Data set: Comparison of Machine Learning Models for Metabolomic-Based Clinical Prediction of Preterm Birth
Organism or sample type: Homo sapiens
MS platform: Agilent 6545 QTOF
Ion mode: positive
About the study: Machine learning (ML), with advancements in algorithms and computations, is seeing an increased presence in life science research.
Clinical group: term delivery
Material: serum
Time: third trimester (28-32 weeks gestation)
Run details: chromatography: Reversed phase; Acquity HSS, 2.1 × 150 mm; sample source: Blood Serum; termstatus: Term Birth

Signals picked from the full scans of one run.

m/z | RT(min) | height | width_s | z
279.155 | 5.93 | 2.7e3 | 10 | -
229.141 | 5.94 | 3.7e3 | 3 | -
301.118 | 5.94 | 8.3e2 | 4 | -
551.302 | 5.94 | 9.4e2 | 9 | -
285.166 | 5.95 | 3.2e3 | 4 | -
149.059 | 5.95 | 1.8e3 | 3 | -
343.171 | 5.96 | 7.1e2 | 7 | -
464.190 | 5.96 | 6.5e2 | 3 | -
625.375 | 5.96 | 2.4e3 | 7 | 1
152.016 | 5.97 | 1.2e3 | 3 | -
420.263 | 5.98 | 1.1e3 | 9 | -
195.099 | 5.98 | 2.6e3 | 4 | -
139.112 | 5.98 | 6.4e2 | 4 | -
209.078 | 5.99 | 1.1e3 | 5 | -
326.193 | 5.99 | 7.4e2 | 3 | -
262.140 | 5.99 | 8.5e2 | 4 | -
217.081 | 5.99 | 7.6e2 | 8 | -
144.138 | 6.00 | 1.5e3 | 3 | -
337.125 | 6.00 | 7.1e2 | 5 | -
243.156 | 6.01 | 2.6e3 | 5 | 1
318.130 | 6.01 | 6.7e2 | 4 | -
669.401 | 6.02 | 1.2e3 | 7 | 1
295.151 | 6.03 | 1.7e3 | 9 | 1
283.114 | 6.03 | 1.3e3 | 7 | -
595.328 | 6.03 | 7.3e2 | 8 | -
149.023 | 6.03 | 2.8e3 | 3 | -
346.195 | 6.03 | 9.6e2 | 8 | -
217.046 | 6.03 | 9.2e2 | 3 | -
239.029 | 6.03 | 8.5e2 | 3 | -
257.136 | 6.04 | 7.1e2 | 9 | -
137.523 | 6.04 | 6.8e2 | 3 | -
181.122 | 6.05 | 1.5e3 | 4 | -
341.156 | 6.05 | 1.3e3 | 6 | -
231.099 | 6.06 | 8.6e2 | 7 | -
295.189 | 6.06 | 1.1e3 | 4 | -
111.080 | 6.07 | 1.5e3 | 3 | -
126.549 | 6.07 | 6.0e2 | 10 | -
281.171 | 6.07 | 5.8e2 | 21 | -
261.109 | 6.08 | 1.6e3 | 6 | -
368.208 | 6.08 | 1.2e3 | 8 | 2
235.130 | 6.08 | 2.8e3 | 10 | -
223.093 | 6.08 | 1.3e3 | 12 | -
167.107 | 6.09 | 6.8e2 | 4 | -
387.198 | 6.09 | 5.9e2 | 5 | -
229.143 | 6.09 | 2.8e3 | 4 | 1
291.118 | 6.09 | 9.5e2 | 8 | -
163.568 | 6.09 | 5.9e2 | 9 | -
317.192 | 6.10 | 1.3e3 | 4 | -
253.104 | 6.10 | 7.0e2 | 7 | -
236.127 | 6.10 | 9.9e2 | 4 | -
251.125 | 6.11 | 3.0e3 | 4 | 1
315.156 | 6.11 | 7.3e2 | 5 | -
142.122 | 6.11 | 6.7e2 | 6 | -
369.151 | 6.12 | 4.2e3 | 6 | 1
172.133 | 6.12 | 1.1e3 | 4 | -
287.147 | 6.12 | 8.3e2 | 6 | -
289.140 | 6.12 | 7.4e2 | 4 | -
271.151 | 6.13 | 2.6e3 | 4 | 1
253.140 | 6.13 | 2.5e3 | 8 | 1
231.060 | 6.13 | 8.5e2 | 4 | -
255.120 | 6.14 | 2.1e3 | 4 | 1
178.086 | 6.14 | 1.5e3 | 4 | -
390.221 | 6.14 | 1.1e3 | 7 | 2
141.554 | 6.14 | 1.5e3 | 4 | -
185.117 | 6.14 | 1.2e3 | 4 | -
277.104 | 6.14 | 6.7e2 | 6 | -
295.114 | 6.15 | 6.9e2 | 10 | -
339.177 | 6.16 | 8.6e2 | 6 | -
164.107 | 6.16 | 8.3e2 | 4 | -
287.182 | 6.17 | 1.4e3 | 6 | -
433.239 | 6.17 | 6.4e2 | 12 | -
285.094 | 6.18 | 2.9e3 | 4 | 1
232.989 | 6.18 | 7.1e2 | 4 | -
125.096 | 6.19 | 9.5e2 | 5 | -
211.094 | 6.19 | 1.3e3 | 4 | -
254.971 | 6.19 | 6.6e2 | 4 | -
347.159 | 6.20 | 1.2e3 | 4 | -
552.342 | 6.21 | 1.5e3 | 9 | -
477.265 | 6.21 | 9.3e2 | 9 | -
412.234 | 6.22 | 9.0e2 | 7 | -
318.130 | 6.22 | 7.7e2 | 4 | -
265.141 | 6.22 | 1.6e3 | 10 | -
312.177 | 6.22 | 6.8e2 | 5 | -
209.078 | 6.23 | 1.2e3 | 4 | -
361.218 | 6.24 | 8.7e2 | 3 | -
234.117 | 6.24 | 6.2e2 | 13 | -
302.232 | 6.24 | 8.8e2 | 4 | -
236.128 | 6.25 | 1.7e3 | 4 | -
241.140 | 6.25 | 8.6e2 | 5 | -
434.247 | 6.25 | 6.4e2 | 8 | -
305.135 | 6.26 | 1.7e3 | 6 | 1
239.161 | 6.26 | 6.4e2 | 4 | -
180.048 | 6.27 | 3.4e3 | 3 | 1
231.099 | 6.27 | 1.6e3 | 6 | -
456.260 | 6.27 | 5.8e2 | 7 | -
237.109 | 6.28 | 4.2e3 | 4 | 1
521.291 | 6.28 | 1.0e3 | 9 | -
205.131 | 6.28 | 6.0e2 | 3 | -
295.074 | 6.29 | 7.6e2 | 3 | -
205.083 | 6.30 | 2.7e3 | 4 | 1
264.157 | 6.30 | 8.8e2 | 3 | -
355.171 | 6.30 | 7.8e2 | 4 | -
249.109 | 6.30 | 1.9e3 | 8 | 1
227.127 | 6.31 | 1.9e3 | 4 | -
281.171 | 6.31 | 6.7e2 | 6 | -
303.119 | 6.31 | 3.2e3 | 4 | -
281.135 | 6.31 | 1.9e3 | 5 | 1
289.102 | 6.31 | 1.3e3 | 5 | -
105.033 | 6.31 | 1.1e3 | 4 | -
255.120 | 6.32 | 2.3e3 | 4 | -
241.104 | 6.32 | 7.2e2 | 5 | -
179.104 | 6.32 | 6.4e2 | 10 | -
639.391 | 6.33 | 4.0e3 | 8 | 1
223.093 | 6.33 | 3.3e3 | 4 | 1
242.175 | 6.33 | 2.4e3 | 3 | 1
285.166 | 6.33 | 9.6e2 | 5 | -
303.083 | 6.33 | 4.9e3 | 3 | 1
341.156 | 6.33 | 3.4e3 | 3 | 1
326.981 | 6.33 | 9.3e2 | 4 | -
565.317 | 6.33 | 9.0e2 | 9 | -
235.130 | 6.34 | 2.7e3 | 8 | -
499.250 | 6.34 | 1.9e3 | 4 | 1
261.109 | 6.34 | 3.4e3 | 4 | 1
247.093 | 6.34 | 8.4e2 | 4 | -
353.705 | 6.34 | 5.9e2 | 10 | -
363.215 | 6.36 | 1.4e3 | 4 | -
209.114 | 6.37 | 3.4e3 | 6 | 1
353.203 | 6.37 | 1.6e3 | 8 | -
200.164 | 6.37 | 5.8e2 | 15 | -
323.145 | 6.38 | 8.1e2 | 20 | -
252.156 | 6.38 | 3.6e3 | 3 | 1
683.417 | 6.38 | 1.8e3 | 8 | -
299.145 | 6.38 | 8.6e2 | 6 | -
223.149 | 6.38 | 5.9e2 | 7 | -
279.155 | 6.39 | 2.4e3 | 12 | -
212.164 | 6.39 | 6.5e2 | 4 | -
222.146 | 6.40 | 4.2e3 | 8 | -
235.094 | 6.40 | 3.9e3 | 4 | 1
279.119 | 6.40 | 1.0e3 | 9 | -
190.086 | 6.40 | 6.4e2 | 4 | -
375.216 | 6.41 | 2.2e3 | 8 | 2
609.344 | 6.41 | 8.2e2 | 9 | -
351.176 | 6.41 | 6.1e2 | 8 | -
285.130 | 6.42 | 2.7e3 | 4 | 1
229.039 | 6.42 | 5.8e2 | 3 | -
252.123 | 6.43 | 1.9e3 | 3 | -
727.443 | 6.43 | 1.0e3 | 8 | 1
202.082 | 6.43 | 7.0e2 | 4 | -
155.038 | 6.43 | 7.0e2 | 4 | -
653.370 | 6.43 | 6.4e2 | 10 | -
134.096 | 6.44 | 4.8e3 | 3 | 1
389.250 | 6.44 | 2.3e3 | 7 | 1
329.156 | 6.44 | 6.9e2 | 8 | -
122.096 | 6.45 | 2.1e3 | 4 | -
397.731 | 6.45 | 6.9e2 | 8 | -
151.112 | 6.45 | 6.7e2 | 15 | -
243.156 | 6.46 | 3.6e3 | 4 | 1
195.099 | 6.46 | 1.6e3 | 4 | -
495.218 | 6.46 | 6.0e2 | 4 | -
397.229 | 6.47 | 1.9e3 | 8 | -
340.209 | 6.48 | 2.5e3 | 3 | 1
433.276 | 6.48 | 2.0e3 | 7 | -
241.104 | 6.48 | 8.7e2 | 4 | -
309.129 | 6.48 | 7.5e2 | 10 | -
341.193 | 6.48 | 6.6e2 | 5 | -
246.242 | 6.49 | 2.4e3 | 4 | 1
124.551 | 6.49 | 6.4e2 | 13 | -
251.161 | 6.50 | 7.1e2 | 11 | -
419.242 | 6.51 | 1.6e3 | 8 | 2
216.196 | 6.51 | 1.3e3 | 3 | -
339.177 | 6.52 | 1.8e3 | 4 | 1
214.143 | 6.52 | 8.1e2 | 4 | -
314.231 | 6.52 | 1.4e3 | 4 | 1
441.255 | 6.52 | 1.3e3 | 8 | 2
267.156 | 6.52 | 8.9e2 | 5 | -
302.031 | 6.52 | 6.1e2 | 3 | -
477.302 | 6.53 | 3.5e3 | 9 | 1
219.174 | 6.53 | 7.7e2 | 4 | -
157.122 | 6.53 | 6.2e2 | 5 | -
219.098 | 6.55 | 1.0e3 | 5 | -
323.181 | 6.55 | 9.3e2 | 5 | -
382.206 | 6.55 | 6.3e2 | 10 | -
107.085 | 6.55 | 5.8e2 | 19 | -
277.140 | 6.56 | 2.0e3 | 35 | -
178.099 | 6.57 | 1.6e3 | 3 | -
291.119 | 6.57 | 7.7e2 | 7 | -
280.187 | 6.57 | 1.6e3 | 6 | -
463.269 | 6.57 | 1.1e3 | 7 | 2
267.120 | 6.58 | 4.1e3 | 5 | 1
205.122 | 6.58 | 8.2e2 | 4 | -
253.140 | 6.59 | 3.1e3 | 5 | 1
404.219 | 6.59 | 6.1e2 | 8 | -
122.096 | 6.60 | 2.7e3 | 5 | -
263.125 | 6.60 | 2.1e3 | 7 | 1
206.118 | 6.60 | 8.0e2 | 3 | -
178.122 | 6.60 | 6.4e2 | 5 | -
296.154 | 6.60 | 5.8e2 | 7 | -
485.281 | 6.61 | 7.4e2 | 8 | -
171.138 | 6.61 | 9.6e2 | 4 | -
311.109 | 6.61 | 6.5e2 | 4 | -
285.166 | 6.62 | 1.4e3 | 4 | -
160.112 | 6.62 | 6.6e2 | 3 | -
287.182 | 6.62 | 1.4e3 | 9 | -
426.232 | 6.62 | 5.9e2 | 8 | -
327.176 | 6.63 | 2.4e3 | 11 | -
331.208 | 6.64 | 2.4e3 | 6 | 1
214.143 | 6.64 | 1.0e3 | 4 | -
352.172 | 6.64 | 2.1e3 | 3 | 1
305.135 | 6.65 | 1.0e3 | 6 | -
285.130 | 6.65 | 2.2e3 | 4 | 1
369.141 | 6.66 | 1.8e3 | 4 | 1
269.114 | 6.66 | 5.8e2 | 3 | -
241.177 | 6.67 | 1.6e3 | 4 | -
265.104 | 6.67 | 1.1e3 | 6 | -
331.151 | 6.68 | 1.3e3 | 4 | -
247.130 | 6.68 | 9.6e2 | 9 | -
653.407 | 6.70 | 4.2e3 | 9 | 1
313.161 | 6.70 | 1.9e3 | 6 | 1
123.081 | 6.70 | 1.8e3 | 16 | -
375.234 | 6.72 | 2.3e3 | 6 | -
360.712 | 6.72 | 8.0e2 | 8 | -
697.433 | 6.73 | 2.3e3 | 9 | -
271.114 | 6.73 | 1.5e3 | 5 | -
208.133 | 6.75 | 1.6e3 | 4 | -
207.099 | 6.75 | 1.2e3 | 5 | -
741.459 | 6.75 | 1.3e3 | 9 | 1
301.161 | 6.75 | 9.5e2 | 7 | -
698.436 | 6.75 | 7.2e2 | 9 | -
360.211 | 6.76 | 2.1e3 | 9 | -
340.211 | 6.76 | 1.3e3 | 4 | -
382.224 | 6.76 | 2.8e3 | 10 | 2
269.172 | 6.76 | 6.9e2 | 4 | -
406.218 | 6.77 | 2.0e3 | 8 | -
579.333 | 6.77 | 6.4e2 | 12 | -
261.109 | 6.77 | 2.4e3 | 4 | -
238.112 | 6.77 | 6.3e2 | 8 | -
158.154 | 6.78 | 1.0e3 | 4 | -
237.146 | 6.78 | 3.2e3 | 5 | -
404.237 | 6.78 | 2.8e3 | 9 | 1
334.237 | 6.78 | 6.8e2 | 3 | -
785.484 | 6.78 | 6.5e2 | 10 | -
423.198 | 6.80 | 1.4e3 | 8 | 1
419.260 | 6.80 | 1.3e3 | 8 | -
112.059 | 6.80 | 7.8e2 | 4 | -
329.192 | 6.80 | 6.6e2 | 7 | -
142.122 | 6.80 | 6.5e2 | 4 | -
267.120 | 6.81 | 2.8e3 | 8 | 1
404.738 | 6.81 | 1.1e3 | 9 | -
249.145 | 6.81 | 1.8e3 | 5 | -
211.064 | 6.81 | 6.0e2 | 4 | -
426.250 | 6.82 | 2.7e3 | 9 | 1
183.101 | 6.82 | 2.5e3 | 14 | -
217.081 | 6.82 | 1.5e3 | 3 | -
68.993 | 6.82 | 1.4e3 | 91 | -
126.549 | 6.82 | 1.3e3 | 4 | -
323.181 | 6.82 | 1.1e3 | 11 | -
345.187 | 6.82 | 8.2e2 | 5 | -
623.359 | 6.82 | 6.3e2 | 11 | -
277.103 | 6.82 | 2.1e3 | 3 | 1
231.099 | 6.82 | 2.0e3 | 4 | -
213.111 | 6.82 | 8.1e2 | 6 | -
235.094 | 6.82 | 6.3e2 | 7 | -
205.119 | 6.83 | 1.1e3 | 6 | -
210.146 | 6.83 | 8.5e2 | 3 | -
667.386 | 6.83 | 5.8e2 | 11 | -
155.107 | 6.83 | 1.0e3 | 4 | -
425.213 | 6.83 | 7.5e2 | 4 | -
463.285 | 6.83 | 6.7e2 | 9 | -
234.110 | 6.83 | 6.7e2 | 4 | -
426.752 | 6.84 | 1.1e3 | 10 | -
448.765 | 6.84 | 9.5e2 | 9 | 2
211.596 | 6.84 | 9.1e2 | 5 | -
177.089 | 6.84 | 8.3e2 | 6 | -
292.190 | 6.84 | 1.6e3 | 6 | 1
407.204 | 6.84 | 9.4e2 | 4 | -
415.259 | 6.85 | 5.9e2 | 7 | -
96.960 | 6.86 | 5.9e2 | 87 | -
470.276 | 6.86 | 1.6e3 | 10 | -
219.174 | 6.86 | 7.7e2 | 3 | -
271.189 | 6.86 | 5.9e2 | 3 | -
448.263 | 6.87 | 2.2e3 | 9 | -
492.289 | 6.88 | 1.3e3 | 9 | -
470.778 | 6.88 | 9.2e2 | 9 | 2
337.125 | 6.89 | 3.1e3 | 3 | 1
369.141 | 6.89 | 2.2e3 | 4 | 1
264.157 | 6.89 | 1.7e3 | 3 | -
389.213 | 6.89 | 1.2e3 | 8 | -
242.175 | 6.89 | 6.3e2 | 4 | -
315.177 | 6.89 | 5.8e2 | 6 | -
263.161 | 6.91 | 1.4e3 | 5 | -
323.145 | 6.91 | 8.5e2 | 10 | -
473.234 | 6.91 | 8.2e2 | 3 | -
301.198 | 6.91 | 1.6e3 | 6 | 1
230.175 | 6.91 | 1.1e3 | 5 | -
219.097 | 6.91 | 7.1e2 | 5 | -
153.091 | 6.91 | 6.6e2 | 4 | -
326.051 | 6.91 | 6.1e2 | 4 | -
132.549 | 6.92 | 1.2e3 | 4 | -
202.120 | 6.92 | 8.5e2 | 3 | -
443.194 | 6.92 | 6.3e2 | 3 | -
185.117 | 6.92 | 4.4e3 | 4 | 1
241.075 | 6.92 | 3.5e3 | 3 | 1
195.137 | 6.92 | 2.7e3 | 6 | -
271.151 | 6.92 | 1.5e3 | 4 | 1
222.101 | 6.92 | 1.3e3 | 2 | -
449.211 | 6.92 | 1.2e3 | 2 | -
282.101 | 6.92 | 8.8e2 | 4 | -
107.086 | 6.92 | 7.1e2 | 5 | -
355.171 | 6.92 | 6.7e2 | 4 | -
180.138 | 6.92 | 6.3e2 | 4 | -
212.019 | 6.93 | 3.1e3 | 3 | 1
125.096 | 6.93 | 1.3e3 | 4 | -
157.122 | 6.93 | 1.2e3 | 3 | -
514.303 | 6.93 | 9.7e2 | 9 | -
203.127 | 6.93 | 7.3e2 | 4 | -
142.056 | 6.93 | 6.9e2 | 3 | -
137.096 | 6.93 | 6.3e2 | 11 | -
135.080 | 6.93 | 1.2e3 | 4 | -
198.185 | 6.93 | 1.2e3 | 4 | -
288.154 | 6.93 | 7.2e2 | 4 | -
492.791 | 6.93 | 6.2e2 | 10 | -
209.117 | 6.94 | 2.8e3 | 4 | 1
223.094 | 6.94 | 1.3e3 | 4 | -
291.120 | 6.94 | 1.1e3 | 7 | -
162.086 | 6.94 | 7.0e2 | 3 | -
411.227 | 6.95 | 7.4e2 | 10 | -
423.198 | 6.96 | 1.6e3 | 4 | 1
433.240 | 6.96 | 9.1e2 | 9 | -
219.137 | 6.96 | 6.9e2 | 4 | -
251.161 | 6.96 | 2.3e3 | 13 | -
137.523 | 6.96 | 1.5e3 | 4 | -
195.065 | 6.96 | 6.0e2 | 5 | -
217.047 | 6.97 | 4.5e3 | 3 | 1
279.038 | 6.97 | 2.3e3 | 4 | 1
158.154 | 6.97 | 1.5e3 | 3 | -
536.315 | 6.97 | 7.1e2 | 9 | 2
283.114 | 6.98 | 5.9e2 | 6 | -
279.119 | 6.98 | 9.6e2 | 4 | -
193.120 | 6.99 | 4.8e3 | 7 | 1
367.135 | 6.99 | 7.4e2 | 4 | -
316.247 | 6.99 | 1.0e3 | 3 | -
265.104 | 7.00 | 3.3e3 | 4 | 1
263.132 | 7.00 | 8.0e2 | 2 | -
327.167 | 7.00 | 6.5e2 | 4 | -
337.161 | 7.01 | 1.9e3 | 4 | 1
128.951 | 7.01 | 1.2e3 | 87 | -
259.130 | 7.01 | 7.6e2 | 5 | -
637.353 | 7.01 | 7.2e2 | 3 | -
167.107 | 7.02 | 7.7e2 | 7 | -
207.099 | 7.02 | 5.9e2 | 7 | -
237.109 | 7.02 | 3.6e3 | 4 | 1
169.086 | 7.02 | 1.7e3 | 11 | -
295.114 | 7.02 | 1.3e3 | 4 | -
209.151 | 7.02 | 7.4e2 | 6 | -
123.117 | 7.03 | 6.6e2 | 8 | -
186.149 | 7.03 | 2.0e3 | 4 | -
237.164 | 7.03 | 7.8e2 | 8 | -
121.101 | 7.03 | 6.7e2 | 6 | -
265.140 | 7.04 | 1.6e3 | 21 | -
101.950 | 7.04 | 1.4e3 | 78 | -
173.165 | 7.04 | 9.4e2 | 4 | -
483.255 | 7.05 | 1.1e3 | 4 | -
81.520 | 7.05 | 9.1e2 | 89 | -
337.197 | 7.06 | 8.5e2 | 4 | -
447.291 | 7.07 | 1.2e3 | 6 | 1
119.086 | 7.07 | 8.4e2 | 4 | -
151.075 | 7.07 | 7.0e2 | 4 | -
214.179 | 7.07 | 6.8e2 | 7 | -
203.104 | 7.07 | 6.0e2 | 5 | -
221.114 | 7.07 | 2.5e3 | 5 | -
269.171 | 7.07 | 8.0e2 | 5 | -
291.018 | 7.07 | 6.5e2 | 4 | -
292.151 | 7.08 | 2.2e3 | 4 | -
421.182 | 7.08 | 2.0e3 | 4 | 1
230.049 | 7.08 | 1.1e3 | 4 | -
133.064 | 7.08 | 1.1e3 | 4 | -
235.027 | 7.08 | 8.2e2 | 3 | -
292.190 | 7.08 | 7.0e2 | 3 | -
189.022 | 7.08 | 1.2e3 | 3 | -
223.130 | 7.08 | 1.2e3 | 6 | -
491.317 | 7.08 | 1.0e3 | 8 | -
291.120 | 7.09 | 3.0e3 | 4 | 1
211.094 | 7.09 | 7.5e2 | 4 | -
253.104 | 7.09 | 3.0e3 | 4 | 1
579.370 | 7.10 | 2.7e3 | 9 | 1
315.177 | 7.10 | 3.8e3 | 4 | 1
535.344 | 7.10 | 1.6e3 | 10 | -
274.237 | 7.10 | 1.2e3 | 4 | -
291.156 | 7.10 | 1.1e3 | 7 | -
219.099 | 7.10 | 5.8e2 | 4 | -
332.653 | 7.12 | 6.1e2 | 3 | -
153.127 | 7.12 | 1.3e3 | 3 | -
407.202 | 7.12 | 1.1e3 | 3 | -
171.138 | 7.12 | 9.6e2 | 4 | -
585.269 | 7.12 | 6.7e2 | 4 | -
220.169 | 7.12 | 6.0e2 | 5 | -
667.422 | 7.13 | 3.2e3 | 8 | -
623.396 | 7.13 | 3.2e3 | 9 | 1
327.176 | 7.13 | 9.8e2 | 4 | -
367.218 | 7.14 | 2.1e3 | 10 | 2
